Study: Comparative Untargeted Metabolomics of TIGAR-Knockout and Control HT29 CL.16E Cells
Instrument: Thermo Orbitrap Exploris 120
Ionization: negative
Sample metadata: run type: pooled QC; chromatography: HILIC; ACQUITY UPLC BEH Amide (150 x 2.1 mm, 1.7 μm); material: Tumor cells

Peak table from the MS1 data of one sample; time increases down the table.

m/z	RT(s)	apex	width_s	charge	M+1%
83.0251	184	1.2e5	11	-	-
76.9700	185	2.4e5	1	-	-
121.0349	185	8.0e4	2	-	-
92.0254	185	9.2e4	4	1	7
119.9761	186	3.0e5	2	-	-
73.0295	186	1.4e5	2	-	-
94.9807	186	9.7e5	1	-	-
114.9363	186	4.7e5	1	-	-
89.0244	186	2.3e5	1	-	-
108.9020	186	2.1e5	7	-	-
109.0156	186	1.1e5	2	-	-
72.9431	186	1.3e5	3	-	-
85.0295	186	1.1e5	2	1	7
112.0154	187	2.4e5	3	-	-
119.9764	187	1.9e5	1	-	-
72.9931	187	8.7e5	2	1	3
75.0087	187	1.6e5	3	1	3
111.0200	187	2.5e5	5	-	-
116.0353	187	1.4e5	3	-	-
84.9909	187	1.1e5	2	-	-
76.9700	188	2.7e5	3	-	-
85.0045	188	1.4e5	2	-	-
72.9431	188	1.3e5	4	-	-
72.9931	188	8.6e5	1	-	-
80.0016	188	1.5e5	3	-	-
101.0356	188	1.4e5	4	-	-
114.9363	189	7.9e5	4	-	-
116.0353	189	1.6e5	2	-	-
127.8973	189	1.6e5	14	-	-
98.0248	189	1.3e5	7	-	-
90.0097	189	8.5e4	2	-	-
72.9931	189	8.0e5	2	-	-
130.9312	189	4.5e5	9	1	3
89.0244	189	2.8e5	3	-	-
112.0153	189	2.2e5	7	-	-
126.9051	189	1.0e5	4	-	-
92.0254	189	8.0e4	8	-	-
140.9863	189	2.2e5	4	-	-
136.0265	189	1.3e5	25	-	-
96.0203	190	2.1e5	2	-	-
88.0040	190	1.6e5	3	-	-
74.0247	190	9.0e4	10	-	-
73.0295	190	2.1e5	4	-	-
85.0295	190	1.2e5	8	-	-
109.0156	190	1.0e5	1	-	-
117.0192	191	4.5e5	7	-	-
80.9652	191	2.7e5	2	-	-
112.9993	191	2.2e5	10	-	-
102.0197	191	1.7e5	7	-	-
119.0348	191	1.5e5	20	-	-
111.0312	191	9.9e4	3	-	-
90.0097	191	8.0e4	2	-	-
72.9931	191	6.6e5	5	-	-
76.9700	191	2.6e5	6	-	-
87.0088	191	1.0e6	2	1	3
112.9859	191	7.9e5	2	-	-
139.9381	191	2.3e5	11	-	-
85.0044	191	1.8e5	3	-	-
98.9671	191	1.6e5	3	-	-
119.9764	191	1.5e5	2	-	-
98.0250	191	1.3e5	4	-	-
132.9294	192	1.8e5	6	-	-
80.9652	192	5.2e5	3	-	-
89.0244	192	3.4e5	3	-	-
75.0087	192	1.9e5	2	-	-
93.9730	193	1.4e5	5	1	6
84.9906	193	1.3e5	3	-	-
108.9020	193	1.9e5	9	-	-
74.0247	193	1.1e5	2	-	-
126.0309	193	1.0e5	9	-	-
135.9498	193	8.8e4	11	-	-
93.0206	193	7.6e5	3	-	-
79.9573	193	4.6e5	4	-	-
80.9652	194	7.1e5	2	-	-
89.0244	194	3.6e5	2	-	-
119.9761	194	2.2e5	5	-	-
85.0043	194	2.1e5	1	1	2
102.0196	194	2.1e5	4	-	-
109.0156	194	1.1e5	5	-	-
96.0203	194	2.0e5	4	-	-
112.9858	194	8.6e5	1	-	-
119.9764	194	2.1e5	2	-	-
116.0355	194	2.0e5	2	-	-
145.0619	194	1.1e5	8	-	-
127.9482	194	8.1e4	2	-	-
80.9652	195	7.6e5	2	-	-
80.0016	195	1.4e5	3	-	-
140.9863	195	9.1e4	6	-	-
93.0206	195	7.7e5	2	-	-
89.0244	195	3.7e5	1	-	-
73.0295	195	2.5e5	4	-	-
96.0203	195	2.0e5	6	-	-
116.9345	195	1.3e5	5	-	-
84.9906	195	1.3e5	2	-	-
112.9993	196	2.6e5	5	-	-
80.9652	196	4.3e5	2	-	-
98.9670	196	1.5e5	1	-	-
72.9931	197	5.3e5	4	-	-
102.0197	197	2.4e5	3	-	-
111.0312	197	8.0e4	6	-	-
131.0350	198	1.4e5	12	-	-
145.0256	198	2.1e5	9	1	4
93.0206	198	6.1e5	2	-	-
112.9993	198	2.7e5	3	-	-
102.0197	199	2.5e5	2	-	-
89.0244	199	4.1e5	4	-	-
73.0295	199	3.0e5	4	-	-
72.9931	200	5.1e5	5	-	-
85.0295	200	9.9e4	3	-	-
112.9858	200	1.0e6	1	-	-
142.0511	200	2.2e5	2	-	-
72.9431	200	1.2e5	10	-	-
89.0244	200	4.3e5	1	-	-
114.9363	200	2.1e5	1	-	-
135.0425	200	1.9e5	1	-	-
70.9461	200	1.4e5	7	-	-
74.0247	200	1.3e5	7	-	-
98.9668	201	1.5e5	5	-	-
112.0153	201	1.8e5	7	-	-
102.0197	202	2.9e5	3	-	-
84.9908	202	1.2e5	2	-	-
99.0088	202	9.9e4	3	-	-
104.0353	202	9.3e4	15	-	-
117.0193	202	8.7e5	12	-	-
93.0207	202	5.8e5	2	-	-
89.0244	202	4.6e5	2	-	-
73.0295	202	3.6e5	3	-	-
74.0247	202	1.5e5	2	-	-
98.9668	202	1.4e5	1	-	-
137.9407	203	7.6e5	1	-	-
116.0355	203	2.6e5	2	-	-
75.0088	203	2.4e5	1	-	-
88.0041	203	2.4e5	1	-	-
72.9431	203	1.3e5	3	-	-
130.0510	203	9.0e4	8	-	-
108.9020	204	1.9e5	7	-	-
121.0156	204	1.4e5	3	-	-
100.0404	204	8.1e4	11	-	-
131.0350	204	2.0e5	6	-	-
85.0043	204	2.0e5	4	-	-
112.0153	204	1.9e5	3	-	-
127.0150	204	1.0e5	2	-	-
127.0513	204	1.0e5	3	-	-
104.0353	204	9.9e4	3	-	-
72.9931	204	4.6e5	3	-	-
76.9700	204	2.3e5	5	-	-
135.0425	204	2.0e5	5	-	-
109.0156	204	9.3e4	3	-	-
102.0197	205	3.1e5	3	-	-
112.9993	205	3.0e5	3	-	-
158.0822	205	1.1e5	5	1	6
119.0349	205	2.7e5	14	-	-
96.0203	205	1.7e5	2	-	-
145.0618	205	1.4e5	11	-	-
131.0350	205	2.1e5	2	-	-
96.9221	205	1.5e5	4	-	-
73.0295	206	4.9e5	3	-	-
89.0244	206	4.8e5	3	-	-
100.0040	206	2.6e5	3	-	-
98.9668	206	1.5e5	3	-	-
130.0146	206	1.1e5	3	1	6
76.9700	206	1.9e5	2	-	-
71.0139	207	2.8e5	7	-	-
134.0472	207	2.3e5	11	-	-
74.0247	207	1.6e5	5	-	-
76.9700	207	2.1e5	1	-	-
100.0040	207	1.5e5	3	-	-
72.9431	207	1.4e5	4	-	-
115.0037	207	2.2e5	2	-	-
98.9668	207	1.6e5	2	-	-
104.0353	207	1.0e5	4	1	5
145.0618	208	1.6e5	3	-	-
126.0309	208	9.3e4	15	-	-
71.0138	208	3.9e5	3	-	-
130.0509	208	8.9e4	5	-	-
137.9405	208	6.3e5	3	-	-
102.0196	208	3.5e5	4	-	-
142.0509	208	3.2e5	3	-	-
119.0349	208	2.9e5	3	-	-
87.0087	208	2.6e5	5	-	-
121.0156	208	1.6e5	5	-	-
100.0404	208	9.2e4	4	-	-
72.9931	209	4.3e5	6	-	-
135.0424	209	2.5e5	4	-	-
93.0207	209	7.5e5	4	-	-
112.0153	209	2.1e5	6	-	-
96.0203	209	1.9e5	4	-	-
145.0619	209	1.6e5	2	-	-
118.9926	209	8.3e4	13	-	-
73.0295	209	7.9e5	4	-	-
89.0244	209	5.6e5	4	-	-
88.0040	209	3.1e5	7	-	-
115.0037	209	2.8e5	3	-	-
98.9668	209	1.5e5	2	-	-
109.0156	209	9.5e4	7	-	-
130.0509	210	9.2e4	2	-	-
73.0295	210	8.0e5	1	-	-
102.0196	210	3.8e5	2	-	-
74.0247	210	1.7e5	4	1	4
70.9461	211	1.7e5	12	-	-
